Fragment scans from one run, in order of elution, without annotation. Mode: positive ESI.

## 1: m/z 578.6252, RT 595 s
268.2997: 7; 282.3114: 4; 295.2996: 4; 296.3295: 11; 300.3271: 22; 301.3287: 6; 324.3615: 8; 326.3813: 9; 338.3734: 3; 352.3903: 5; 562.6267: 5; 576.5519: 4; 576.6458: 15; 578.6257: 100

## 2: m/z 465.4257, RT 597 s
109.1058: 1; 110.1017: 1; 212.2314: 1; 270.2515: 1; 297.2347: 3; 324.3648: 1; 338.3745: 4; 339.3811: 1; 340.4072: 1; 356.3814: 1; 447.4130: 1; 463.2359: 1; 463.3224: 1; 465.4258: 100

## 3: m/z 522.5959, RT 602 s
239.2350: 2; 268.3014: 8; 270.3149: 8; 272.2991: 2; 282.3159: 2; 284.3312: 3; 296.3298: 6; 300.3288: 2; 328.3593: 2; 356.3826: 2; 370.4063: 3; 506.5728: 2; 520.5771: 5; 522.5953: 100

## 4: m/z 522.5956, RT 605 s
239.2379: 3; 268.2777: 2; 268.3022: 4; 269.3136: 2; 270.3171: 5; 271.3162: 2; 272.2939: 2; 282.3144: 2; 284.3309: 3; 296.3311: 9; 328.3544: 3; 506.5685: 2; 520.5786: 9; 522.5950: 100

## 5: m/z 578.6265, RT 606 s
267.2648: 27; 268.2990: 18; 282.2830: 13; 282.3110: 16; 295.2948: 24; 296.3317: 27; 300.3261: 100; 301.3291: 14; 324.3574: 27; 326.3801: 30; 352.3831: 13; 356.3925: 13; 562.6256: 19; 576.6407: 48

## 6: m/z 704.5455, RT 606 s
184.0753: 26; 190.1253: 27; 245.1184: 34; 276.1570: 19; 286.1466: 63; 287.1503: 20; 304.1577: 64; 322.1641: 100; 323.1699: 23; 350.1611: 69; 434.2896: 37; 462.2827: 32; 546.4079: 17; 704.5555: 18

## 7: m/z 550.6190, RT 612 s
206.1898: 21; 208.2068: 20; 267.2695: 92; 268.2725: 22; 268.3015: 21; 284.3334: 41; 296.3311: 100; 297.3341: 38; 298.3451: 20; 300.3203: 25; 356.3885: 36; 534.5939: 35; 535.6005: 21; 548.6199: 36

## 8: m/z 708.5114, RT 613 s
439.2025: 17; 440.2050: 4; 495.2646: 92; 496.2676: 28; 497.2717: 5; 551.3276: 100; 552.3310: 33; 553.3358: 7; 607.3906: 83; 608.3927: 32; 609.3981: 8; 663.4535: 49; 664.4566: 22; 665.4616: 6

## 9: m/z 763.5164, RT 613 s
97.0811: 5; 98.0756: 17; 100.1145: 6; 101.0757: 87; 102.1326: 100; 103.1379: 11; 120.9669: 7; 164.0119: 17; 184.0721: 3; 551.3362: 4; 603.5267: 4; 607.3941: 3; 625.5170: 3; 723.4998: 3

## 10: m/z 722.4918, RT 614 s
439.2033: 14; 440.2025: 3; 495.2645: 72; 496.2669: 20; 551.3279: 64; 552.3317: 21; 553.3331: 4; 607.3901: 49; 608.3928: 20; 609.3963: 5; 663.4555: 21; 664.4553: 11; 685.4347: 100; 686.4401: 8

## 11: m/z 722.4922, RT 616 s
439.2021: 10; 440.2041: 5; 495.2643: 57; 496.2666: 16; 551.3281: 55; 552.3304: 21; 553.3318: 4; 607.3892: 40; 608.3930: 18; 609.3954: 3; 663.4527: 19; 664.4560: 8; 685.4335: 100; 686.4384: 6

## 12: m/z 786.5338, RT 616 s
122.1008: 4; 123.0949: 9; 124.0905: 100; 125.0894: 18; 439.2017: 3; 495.2650: 22; 496.2685: 6; 551.3260: 25; 552.3325: 8; 607.3876: 20; 608.3965: 9; 609.4006: 2; 663.4529: 9; 664.4552: 5

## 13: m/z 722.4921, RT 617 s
439.2005: 7; 495.2630: 31; 496.2685: 9; 497.2694: 2; 551.3268: 31; 552.3304: 10; 553.3356: 2; 607.3905: 21; 608.3937: 9; 609.3951: 2; 663.4530: 10; 664.4542: 4; 685.4349: 100; 686.4408: 7

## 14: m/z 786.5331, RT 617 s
123.0964: 9; 124.0906: 100; 125.0876: 16; 184.0743: 4; 439.2086: 2; 440.2063: 2; 495.2628: 13; 496.2586: 3; 551.3245: 13; 552.3262: 5; 607.3912: 11; 608.3951: 3; 663.4529: 6; 664.4614: 4

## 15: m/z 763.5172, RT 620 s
98.0780: 10; 100.1168: 9; 101.0766: 100; 102.1326: 47; 120.9696: 22; 164.0104: 58; 184.0780: 18; 265.2537: 7; 603.5269: 21; 604.5468: 8; 621.4782: 9; 622.5051: 8; 625.5081: 14; 723.4992: 10

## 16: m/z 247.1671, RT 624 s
107.0563: 7; 117.9726: 7; 119.9607: 7; 124.0904: 100; 136.0632: 6; 148.0890: 17; 150.1035: 6; 165.1084: 22; 176.1134: 5; 187.1088: 6

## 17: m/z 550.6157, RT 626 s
267.2668: 82; 268.2701: 37; 270.3148: 30; 272.3005: 20; 284.3311: 44; 285.3303: 15; 296.3300: 100; 297.3318: 16; 298.3387: 13; 300.3279: 36; 340.3962: 13; 356.3893: 49; 534.5972: 15; 548.6170: 36

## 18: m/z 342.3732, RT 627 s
153.0959: 5; 184.2138: 5; 199.1092: 5; 199.2220: 4; 212.2459: 5; 216.2339: 13; 240.2772: 5; 254.2878: 36; 255.2908: 5; 272.2976: 38; 282.3195: 13; 283.3233: 6; 340.3918: 100; 342.3710: 12

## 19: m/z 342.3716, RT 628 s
128.1480: 5; 198.2320: 7; 226.2500: 10; 240.2703: 11; 254.2852: 99; 255.2898: 26; 256.2914: 7; 272.2995: 42; 273.3037: 17; 282.3155: 11; 300.3203: 6; 310.3359: 8; 311.3515: 7; 340.3953: 100

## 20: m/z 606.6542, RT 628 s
267.2729: 4; 284.3329: 2; 296.3317: 8; 297.3327: 2; 298.3113: 1; 323.3295: 6; 324.3338: 1; 338.3779: 2; 340.3940: 2; 352.3942: 5; 590.6580: 6; 591.6608: 3; 604.6523: 6; 606.6542: 100

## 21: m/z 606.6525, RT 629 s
267.2690: 5; 270.3158: 2; 284.3010: 2; 284.3283: 2; 296.3292: 7; 323.3228: 4; 340.3794: 3; 352.3600: 2; 352.3905: 5; 353.3988: 2; 590.6558: 3; 591.6675: 2; 604.6372: 2; 606.6541: 100

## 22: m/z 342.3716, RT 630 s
142.1635: 5; 198.2248: 4; 212.2367: 11; 226.2558: 11; 240.2709: 7; 254.2843: 100; 255.2859: 34; 256.2993: 14; 272.2928: 79; 273.2939: 14; 282.3125: 12; 310.3403: 17; 340.3907: 73; 342.3695: 7

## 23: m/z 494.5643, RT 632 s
109.1084: 3; 162.0148: 2; 240.2670: 5; 242.2870: 3; 282.3204: 5; 284.3319: 7; 285.3397: 2; 296.3284: 5; 300.3248: 7; 338.3781: 2; 340.4088: 3; 356.3875: 2; 492.5456: 5; 494.5630: 100

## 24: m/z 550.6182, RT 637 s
208.2078: 6; 209.2084: 4; 267.2686: 16; 272.2953: 5; 282.3183: 6; 284.3321: 6; 296.3313: 26; 297.3338: 5; 298.3454: 4; 300.3271: 4; 356.3851: 8; 534.5900: 7; 548.6127: 8; 550.6194: 100

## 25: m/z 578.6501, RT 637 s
254.2827: 14; 267.2661: 21; 268.3032: 18; 270.3094: 24; 271.3191: 15; 295.2958: 18; 296.3348: 32; 300.3217: 100; 301.3312: 15; 324.3617: 20; 326.3859: 12; 352.3896: 12; 562.6317: 18; 576.6425: 54

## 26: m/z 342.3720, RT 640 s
100.1207: 4; 174.1113: 5; 254.2853: 18; 267.2020: 5; 268.2969: 7; 271.1461: 6; 272.2964: 58; 273.2972: 8; 274.0660: 6; 282.3193: 6; 310.3434: 13; 340.3549: 9; 340.3936: 100; 342.3715: 4

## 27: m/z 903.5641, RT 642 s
460.2236: 50; 492.2501: 27; 519.2471: 20; 520.2474: 100; 521.2496: 30; 547.2624: 16; 575.2710: 22; 576.2592: 14; 606.2847: 85; 607.2836: 52; 635.2834: 31; 886.5688: 29; 887.5667: 22; 903.5583: 83

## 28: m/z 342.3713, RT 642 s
135.0112: 5; 186.2255: 5; 198.2271: 7; 203.0449: 4; 216.2451: 5; 217.1147: 5; 254.2771: 12; 272.2957: 43; 273.2943: 6; 282.3201: 8; 283.3408: 7; 340.3517: 9; 340.3909: 100; 342.3707: 4

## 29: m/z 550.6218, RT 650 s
267.2680: 22; 268.2670: 4; 272.2961: 7; 284.3284: 5; 285.3336: 3; 296.3285: 24; 297.3362: 6; 300.3272: 5; 356.3865: 12; 534.6030: 3; 535.5939: 3; 548.5757: 4; 548.6162: 7; 550.6221: 100

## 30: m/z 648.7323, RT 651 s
231.0998: 4; 269.0593: 5; 282.2766: 4; 283.1109: 4; 300.2333: 5; 329.3652: 7; 333.2766: 5; 338.3753: 5; 340.3935: 5; 377.2286: 4; 566.5763: 4; 645.7197: 4; 646.7178: 14; 648.7347: 100

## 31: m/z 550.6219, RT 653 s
242.2810: 3; 267.2676: 13; 270.3119: 5; 282.2878: 3; 282.3078: 5; 284.3326: 9; 296.3315: 26; 297.3353: 5; 298.3467: 4; 300.3255: 6; 356.3891: 19; 534.5918: 4; 548.6136: 8; 550.6254: 100

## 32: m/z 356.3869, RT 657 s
173.0878: 1; 198.2283: 1; 226.2466: 1; 269.3087: 1; 282.3153: 15; 283.3149: 4; 296.3300: 1; 300.3258: 100; 301.3285: 23; 302.3387: 1; 310.3431: 7; 311.3549: 2; 354.3441: 1; 354.4083: 99

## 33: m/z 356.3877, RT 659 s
282.3165: 9; 283.3171: 2; 300.3253: 100; 301.3287: 16; 302.3316: 2; 310.3475: 3; 311.3459: 1; 354.4088: 39

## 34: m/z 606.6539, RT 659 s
267.2659: 6; 284.3331: 3; 295.2970: 2; 296.3290: 9; 297.3323: 3; 323.3336: 4; 324.3276: 2; 340.3947: 4; 352.3603: 2; 352.3954: 9; 356.3890: 2; 590.6410: 3; 604.6583: 3; 606.6515: 100

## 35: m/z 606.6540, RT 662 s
267.2693: 7; 268.2698: 2; 284.3341: 3; 296.3302: 8; 300.3225: 3; 310.3432: 1; 323.3291: 6; 324.3330: 2; 340.3909: 3; 352.3920: 8; 356.3854: 1; 590.6591: 3; 604.6672: 2; 606.6550: 100

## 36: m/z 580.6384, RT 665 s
267.2691: 10; 268.2973: 6; 284.3318: 5; 295.2975: 9; 296.3245: 9; 300.3270: 41; 301.3291: 8; 324.3644: 19; 338.3794: 6; 356.3867: 5; 562.6284: 7; 577.6548: 5; 578.6573: 100; 580.6359: 79

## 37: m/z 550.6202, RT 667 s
267.2718: 13; 268.2730: 3; 270.3103: 3; 272.2911: 5; 284.3302: 8; 296.3321: 19; 297.3369: 4; 298.3369: 3; 300.3263: 4; 356.3882: 13; 357.3903: 3; 534.6013: 4; 548.6172: 9; 550.6266: 100

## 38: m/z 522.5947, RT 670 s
97.1075: 2; 268.2988: 10; 269.3025: 1; 270.3170: 2; 271.3199: 3; 282.3170: 2; 296.3320: 7; 300.3254: 2; 323.3308: 5; 328.3578: 3; 356.3860: 2; 506.5548: 2; 520.5760: 7; 522.5941: 100

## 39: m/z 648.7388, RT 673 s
233.0591: 4; 276.2740: 3; 292.3093: 4; 310.3514: 5; 311.2858: 4; 313.3389: 4; 326.3418: 4; 328.3623: 5; 338.3636: 5; 371.3705: 6; 377.3788: 3; 646.5764: 5; 646.7294: 16; 648.7353: 100

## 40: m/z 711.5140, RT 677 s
177.1320: 8; 339.2841: 12; 439.2116: 7; 495.2732: 15; 496.2664: 9; 551.3286: 24; 607.4115: 11; 608.4012: 7; 641.0233: 10; 643.5294: 100; 644.4275: 7; 644.5302: 31; 645.5266: 11; 663.4726: 8

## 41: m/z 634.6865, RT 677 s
123.1234: 12; 282.3098: 8; 287.1203: 7; 310.3046: 6; 312.3293: 7; 326.3752: 25; 327.3861: 9; 356.3874: 8; 485.4170: 6; 585.5436: 6; 619.6823: 6; 632.5485: 8; 632.7252: 10; 634.6867: 100

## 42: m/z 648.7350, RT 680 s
241.1498: 5; 256.2802: 7; 297.2298: 7; 328.3568: 9; 329.3597: 9; 340.3834: 6; 365.2645: 6; 395.3178: 8; 412.4489: 6; 631.6671: 6; 633.6619: 8; 646.7110: 37; 646.7548: 8; 648.7345: 100

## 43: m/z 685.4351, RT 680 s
343.1317: 6; 382.4418: 5; 536.5860: 5; 617.4691: 5; 682.5959: 5; 683.7029: 5; 685.4357: 100

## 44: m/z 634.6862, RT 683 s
111.1232: 7; 203.1759: 7; 225.2664: 8; 241.1940: 6; 295.3009: 9; 305.1376: 6; 323.3341: 7; 326.3730: 15; 340.3460: 8; 356.3888: 16; 357.3954: 8; 590.6584: 7; 632.6945: 12; 634.6871: 100

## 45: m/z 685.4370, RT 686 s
123.1282: 5; 202.1841: 6; 245.0734: 6; 284.2776: 6; 377.1291: 5; 378.2858: 5; 523.3505: 6; 587.5470: 8; 648.3699: 5; 685.4362: 100

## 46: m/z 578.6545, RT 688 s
239.2381: 7; 267.2678: 7; 268.2988: 6; 270.3130: 4; 282.3145: 3; 284.3330: 6; 295.3089: 4; 296.3320: 3; 300.3264: 30; 301.3263: 7; 324.3666: 7; 326.3754: 5; 576.6464: 14; 578.6539: 100

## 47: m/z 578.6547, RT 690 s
239.2514: 3; 268.3021: 6; 270.3170: 6; 284.3258: 3; 295.2945: 6; 296.3399: 5; 300.3260: 22; 323.3289: 3; 324.3684: 9; 326.3737: 4; 338.3796: 4; 562.6285: 5; 576.6501: 10; 578.6541: 100

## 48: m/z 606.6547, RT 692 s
267.2701: 4; 270.3175: 2; 284.3378: 2; 296.3252: 10; 300.3255: 3; 310.3096: 2; 323.3323: 6; 324.3636: 2; 340.3869: 2; 352.3910: 8; 353.3955: 2; 590.6608: 4; 604.6714: 5; 606.6544: 100

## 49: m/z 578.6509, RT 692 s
254.2849: 6; 267.2729: 4; 270.3143: 5; 295.3089: 7; 296.3297: 8; 300.3234: 36; 301.3221: 4; 324.3485: 6; 326.3794: 6; 338.3354: 4; 352.3904: 6; 562.6265: 5; 576.6473: 11; 578.6492: 100

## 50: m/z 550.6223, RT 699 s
267.2666: 9; 268.2746: 4; 270.3177: 4; 272.2947: 4; 284.3285: 8; 296.2963: 3; 296.3335: 34; 297.3358: 4; 300.3236: 8; 356.3871: 20; 534.5964: 5; 548.5857: 5; 548.6132: 6; 550.6249: 100

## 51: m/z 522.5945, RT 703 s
254.2895: 2; 256.2967: 2; 267.2661: 2; 268.3001: 12; 270.3122: 6; 272.3014: 2; 284.3269: 2; 296.3307: 10; 297.3250: 2; 310.3493: 2; 506.5810: 2; 507.5596: 1; 520.5838: 5; 522.5941: 100

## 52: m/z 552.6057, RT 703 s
267.2704: 20; 268.2708: 11; 272.2915: 10; 282.3168: 6; 284.3305: 6; 296.3286: 35; 297.3384: 7; 300.3265: 12; 356.3888: 22; 357.3948: 8; 534.5949: 10; 535.5919: 5; 550.6230: 100; 552.6046: 73

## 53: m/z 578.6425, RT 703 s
239.2383: 35; 267.2648: 34; 268.3009: 43; 270.3157: 36; 271.3224: 32; 295.3034: 37; 296.3309: 64; 300.3212: 100; 301.3353: 45; 324.3595: 26; 326.3752: 44; 338.3715: 46; 352.3873: 45; 576.6423: 81

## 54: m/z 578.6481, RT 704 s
239.2398: 5; 270.3176: 9; 282.3134: 5; 295.2989: 5; 296.3267: 10; 300.3253: 29; 324.3617: 10; 326.3636: 6; 327.3802: 4; 352.3961: 4; 356.3864: 4; 562.6200: 5; 576.6359: 9; 578.6501: 100

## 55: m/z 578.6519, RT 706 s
239.2379: 6; 268.2957: 5; 270.3127: 5; 295.3022: 9; 296.3343: 8; 300.3257: 26; 301.3311: 5; 324.3602: 8; 326.3758: 9; 352.3848: 4; 562.6334: 4; 576.6077: 6; 576.6434: 15; 578.6517: 100

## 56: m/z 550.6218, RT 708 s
267.2660: 17; 268.2944: 3; 272.2938: 6; 284.3284: 9; 296.2919: 4; 296.3295: 30; 297.3309: 4; 298.3169: 4; 300.3161: 3; 314.3085: 8; 356.3880: 16; 534.5980: 5; 548.6002: 5; 550.6235: 100

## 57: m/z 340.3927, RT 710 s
137.9694: 6; 297.1624: 6; 338.3449: 13; 338.3693: 8; 340.3915: 100

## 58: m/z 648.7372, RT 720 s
97.1058: 6; 106.9519: 5; 193.1933: 7; 285.2982: 6; 296.2514: 5; 300.2910: 7; 310.3440: 10; 328.3613: 9; 329.3654: 6; 339.3778: 7; 340.3858: 6; 646.6076: 6; 646.7231: 24; 648.7344: 100

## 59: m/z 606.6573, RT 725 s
267.2679: 10; 284.3304: 3; 296.3279: 12; 297.3330: 3; 300.3322: 2; 323.3282: 8; 338.3784: 2; 340.3930: 5; 352.3930: 9; 353.3897: 2; 356.3888: 3; 590.6608: 3; 604.6481: 5; 606.6556: 100

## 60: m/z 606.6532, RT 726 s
267.2675: 4; 270.3172: 2; 282.3164: 2; 284.3301: 2; 296.3314: 7; 323.3261: 7; 326.3795: 1; 328.3509: 2; 340.3961: 2; 352.3932: 11; 356.3804: 1; 590.6606: 3; 604.6334: 4; 606.6527: 100

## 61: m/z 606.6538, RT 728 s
267.2713: 5; 268.2700: 2; 284.3313: 3; 296.3287: 5; 323.3279: 6; 324.3313: 2; 338.3807: 2; 352.3977: 10; 353.3924: 2; 590.6603: 6; 591.6599: 2; 604.6385: 4; 604.6802: 3; 606.6552: 100

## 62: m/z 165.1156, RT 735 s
107.0669: 55; 108.0601: 7; 108.0895: 7; 122.0740: 10; 123.0847: 17; 124.0906: 100; 125.0614: 5; 125.0931: 20; 132.0761: 5; 148.0871: 33; 149.0881: 10; 149.1217: 6; 163.1036: 20; 165.1185: 6

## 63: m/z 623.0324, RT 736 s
331.9524: 17; 351.9629: 8; 393.9710: 18; 395.9648: 7; 413.9775: 21; 415.9687: 13; 455.9872: 19; 475.9923: 24; 477.9869: 37; 540.0055: 98; 541.0134: 14; 558.0172: 26; 620.7087: 9; 623.0301: 100

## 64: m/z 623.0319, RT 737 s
289.9461: 8; 290.9265: 6; 331.9561: 9; 351.9579: 8; 393.9689: 25; 413.9738: 15; 415.9709: 13; 455.9884: 23; 475.9918: 18; 477.9901: 44; 540.0070: 100; 541.0031: 10; 558.0174: 32; 623.0313: 87

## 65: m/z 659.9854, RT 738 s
97.9890: 8; 206.1904: 39; 207.1936: 11; 208.2081: 100; 209.1922: 12; 209.2155: 10; 210.2175: 8; 312.3286: 12; 336.3244: 30; 500.4896: 9; 502.4932: 93; 503.4911: 32; 520.5071: 94; 521.5143: 13

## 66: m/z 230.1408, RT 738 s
107.0657: 24; 121.0787: 2; 124.0910: 45; 124.1409: 2; 125.0934: 3; 131.0646: 2; 148.0900: 27; 149.0843: 32; 150.0886: 2; 172.0905: 6; 174.0692: 2; 189.1167: 12; 190.1238: 3; 230.1410: 100

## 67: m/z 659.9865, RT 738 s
180.1680: 9; 184.0732: 9; 204.0923: 12; 206.1898: 55; 208.2074: 100; 209.2093: 10; 336.3216: 49; 337.3242: 11; 500.4830: 8; 502.4996: 59; 503.4992: 18; 520.5082: 69; 521.5116: 10; 522.5172: 16

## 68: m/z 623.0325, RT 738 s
289.9438: 8; 331.9529: 11; 351.9593: 9; 353.9555: 7; 393.9693: 21; 413.9761: 17; 415.9738: 15; 455.9895: 20; 475.9958: 22; 477.9889: 40; 540.0060: 97; 541.0095: 13; 558.0164: 36; 623.0316: 100

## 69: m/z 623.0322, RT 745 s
289.9435: 6; 331.9528: 11; 351.9592: 8; 393.9691: 19; 413.9770: 12; 415.9730: 14; 455.9859: 15; 457.9840: 7; 475.9939: 19; 477.9885: 41; 540.0056: 100; 541.0073: 12; 558.0179: 33; 623.0326: 100

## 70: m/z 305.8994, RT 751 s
129.8867: 7; 172.8659: 14; 190.8739: 6; 202.8758: 8; 208.8805: 8; 215.9017: 8; 221.9118: 7; 224.8547: 6; 224.8956: 17; 225.9052: 8; 226.8933: 100; 254.8909: 19; 256.8872: 7; 282.8864: 11

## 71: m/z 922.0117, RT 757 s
117.9634: 5; 266.9090: 4; 282.8764: 4; 301.1839: 4; 315.8085: 3; 602.0449: 3; 622.0215: 10; 660.5829: 3; 695.5671: 3; 695.9565: 4; 697.9794: 3; 705.9919: 6; 809.4295: 5; 922.0148: 100

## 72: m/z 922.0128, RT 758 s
191.0154: 3; 282.8927: 5; 302.9060: 4; 399.0198: 3; 501.2276: 4; 527.2886: 3; 620.9800: 3; 622.0274: 26; 631.8798: 4; 693.9734: 3; 695.9720: 4; 705.9824: 5; 864.0060: 3; 922.0128: 100

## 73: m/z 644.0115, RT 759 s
230.8964: 6; 250.9409: 16; 309.8932: 7; 390.8363: 8; 393.3027: 8; 414.2225: 7; 488.8730: 7; 495.8306: 10; 498.0129: 7; 536.2390: 9; 602.0219: 59; 622.0209: 18; 641.8132: 9; 644.0135: 100

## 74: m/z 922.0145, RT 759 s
226.9359: 3; 556.7010: 4; 602.0221: 5; 622.0234: 18; 677.9817: 5; 691.7516: 4; 695.9571: 3; 705.9822: 6; 711.9464: 4; 758.7392: 5; 761.5980: 3; 764.3170: 3; 789.9855: 7; 922.0091: 100

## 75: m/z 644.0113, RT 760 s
107.0913: 9; 216.9519: 9; 248.9743: 10; 250.9420: 10; 499.9845: 7; 518.0075: 8; 520.0030: 7; 538.0107: 7; 540.0005: 7; 562.0063: 8; 582.0102: 7; 602.0212: 47; 622.0166: 8; 644.0106: 100

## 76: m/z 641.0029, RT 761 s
230.8969: 7; 250.9287: 20; 265.9130: 9; 266.9155: 13; 332.9507: 9; 344.8580: 10; 444.7876: 9; 493.1197: 9; 552.3988: 8; 601.9642: 13; 602.0223: 100; 603.0236: 29; 604.0329: 7; 622.0229: 33

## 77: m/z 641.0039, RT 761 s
316.8838: 8; 391.3723: 8; 422.1812: 10; 424.7908: 10; 434.3948: 8; 502.8698: 9; 512.7302: 9; 533.7101: 8; 540.0191: 13; 572.5443: 8; 602.0264: 100; 603.0314: 11; 622.0195: 24; 641.0098: 14

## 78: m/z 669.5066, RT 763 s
389.2218: 3; 477.9939: 4; 519.9979: 4; 540.0021: 9; 541.0297: 3; 582.0173: 7; 602.0236: 26; 603.0311: 5; 622.0314: 100; 623.0302: 22; 623.9937: 3; 624.0418: 4; 648.9982: 8; 649.5076: 3

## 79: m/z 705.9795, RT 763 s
168.0090: 8; 215.9344: 8; 331.9547: 10; 393.9765: 8; 469.7056: 6; 504.7609: 8; 529.9069: 7; 582.0174: 8; 602.0184: 45; 622.0297: 15; 644.0080: 100; 645.0298: 17; 685.9799: 11; 705.9739: 31

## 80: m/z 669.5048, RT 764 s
250.9350: 5; 455.9814: 3; 520.0258: 3; 540.0115: 13; 541.0054: 4; 552.4724: 3; 582.0005: 8; 602.0117: 21; 603.0393: 6; 622.0276: 100; 623.0365: 15; 624.0131: 6; 640.9967: 7; 648.9907: 4

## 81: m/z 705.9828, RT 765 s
188.9171: 7; 208.9279: 7; 489.8410: 6; 537.9894: 7; 544.5545: 7; 582.0219: 14; 602.0204: 35; 603.0320: 12; 621.9692: 7; 622.0278: 15; 644.0078: 100; 645.0208: 23; 656.7064: 7; 705.9859: 39

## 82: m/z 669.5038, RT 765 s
307.9078: 2; 477.9850: 4; 519.9998: 5; 540.0079: 9; 582.0151: 3; 601.9628: 3; 602.0210: 25; 622.0281: 100; 623.0428: 11; 624.0353: 3; 631.0153: 3; 641.0131: 5; 641.5087: 3; 648.9683: 2

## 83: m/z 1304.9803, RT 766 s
239.0980: 6; 622.0219: 34; 623.0291: 10; 683.9562: 22; 685.9669: 6; 701.9615: 100; 702.9456: 11; 702.9853: 11; 703.9645: 48; 704.9733: 12; 705.9858: 14; 711.9570: 8; 712.9875: 5; 1304.9819: 18

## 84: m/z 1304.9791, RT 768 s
287.8822: 6; 622.0195: 34; 683.9628: 11; 685.9464: 7; 695.9442: 7; 701.9628: 100; 702.9676: 28; 703.9589: 31; 711.9554: 7; 762.7593: 6; 981.6525: 8; 1217.8937: 7; 1299.7408: 6; 1304.9860: 22

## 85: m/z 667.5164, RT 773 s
472.7721: 2; 477.8528: 2; 477.9934: 3; 478.9918: 3; 486.2748: 3; 531.7001: 2; 540.0024: 10; 551.8563: 2; 582.0302: 2; 602.0361: 11; 622.0256: 100; 623.0402: 15; 624.0297: 3; 655.9561: 4

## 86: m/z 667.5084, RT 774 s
459.0008: 3; 499.9767: 4; 518.0183: 3; 519.9689: 3; 540.0082: 10; 558.0222: 3; 602.0239: 32; 604.0222: 3; 616.0401: 3; 622.0277: 100; 622.9820: 4; 623.0306: 17; 624.0353: 3; 641.4763: 5

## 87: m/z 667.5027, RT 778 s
413.9707: 4; 415.9718: 3; 455.9844: 4; 457.9884: 3; 475.9946: 3; 477.9912: 3; 519.9958: 4; 540.0133: 11; 558.0329: 3; 582.0172: 5; 602.0192: 29; 622.0279: 100; 623.0190: 13; 648.9762: 4

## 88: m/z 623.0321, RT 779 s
289.9438: 7; 331.9540: 14; 351.9599: 9; 393.9703: 22; 413.9766: 15; 415.9724: 14; 455.9875: 22; 457.9811: 7; 475.9930: 24; 477.9884: 41; 540.0057: 100; 541.0086: 13; 558.0164: 33; 623.0316: 98

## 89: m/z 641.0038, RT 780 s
309.9530: 3; 328.9968: 3; 359.2354: 4; 517.9973: 6; 538.0169: 4; 556.1410: 3; 562.0051: 7; 582.0050: 8; 601.9508: 4; 602.0237: 100; 603.0257: 29; 604.0482: 4; 622.0189: 6; 641.0004: 10

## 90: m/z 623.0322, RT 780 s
289.9447: 7; 331.9534: 11; 351.9596: 8; 393.9701: 22; 413.9770: 15; 415.9721: 13; 455.9870: 19; 457.9827: 6; 475.9922: 21; 477.9890: 37; 540.0056: 100; 541.0088: 10; 558.0162: 34; 623.0317: 98

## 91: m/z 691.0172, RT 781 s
393.9665: 11; 458.0056: 10; 477.9927: 15; 519.9997: 15; 520.9969: 8; 539.9391: 9; 540.0038: 69; 541.0175: 15; 582.0195: 8; 602.0247: 100; 603.0213: 26; 622.0267: 12; 648.9855: 17; 675.9572: 19

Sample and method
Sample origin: Trachymyrmex septentrionalis
Mass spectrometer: impact
Study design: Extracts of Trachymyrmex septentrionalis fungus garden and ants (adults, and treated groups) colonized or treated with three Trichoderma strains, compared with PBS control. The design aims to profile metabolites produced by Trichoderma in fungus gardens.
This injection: extract: dichloromethane-methanol 2:1; material: ant; treatment: control (PBS)
Title: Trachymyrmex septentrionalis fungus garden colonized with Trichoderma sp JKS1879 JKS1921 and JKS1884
